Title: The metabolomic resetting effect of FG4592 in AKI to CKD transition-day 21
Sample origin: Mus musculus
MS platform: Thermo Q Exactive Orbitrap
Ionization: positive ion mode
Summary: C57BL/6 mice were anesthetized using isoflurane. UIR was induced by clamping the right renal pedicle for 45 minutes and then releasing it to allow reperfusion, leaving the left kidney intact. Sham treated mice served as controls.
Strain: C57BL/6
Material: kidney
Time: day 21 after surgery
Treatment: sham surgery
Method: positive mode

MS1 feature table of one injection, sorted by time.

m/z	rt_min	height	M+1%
128.1	4.48	1.4e6	-
160.0	4.48	9.2e5	-
107.0	4.48	8.0e5	-
194.1	4.48	7.4e5	-
114.1	4.48	7.3e5	-
166.1	4.48	5.4e5	-
190.0	4.48	4.7e5	-
125.1	4.48	2.9e5	-
179.1	4.48	2.4e5	-
162.1	4.48	2.3e5	-
156.0	4.48	2.2e5	-
126.1	4.50	9.4e5	-
112.1	4.50	2.7e5	-
185.1	4.53	2.2e5	-
307.1	4.53	2.2e5	-
145.0	4.56	2.5e6	18
160.0	4.56	8.5e5	-
130.1	4.56	7.6e5	-
202.1	4.56	6.5e5	-
153.1	4.56	4.1e5	-
142.1	4.56	2.9e5	-
120.1	4.56	2.8e5	-
294.2	4.58	7.0e5	11
237.1	4.58	4.5e5	-
141.1	4.58	2.1e5	-
205.1	4.61	3.0e6	13
127.0	4.61	2.2e6	13
102.1	4.61	1.8e6	-
262.2	4.61	1.7e6	12
113.0	4.61	1.6e6	-
194.1	4.61	8.4e5	-
138.1	4.61	5.5e5	-
140.1	4.61	4.1e5	-
137.1	4.61	4.0e5	-
140.0	4.61	3.6e5	-
168.1	4.61	2.9e5	-
115.1	4.61	2.7e5	-
98.1	4.61	2.7e5	-
84.1	4.61	2.3e5	-
156.0	4.63	1.0e6	14
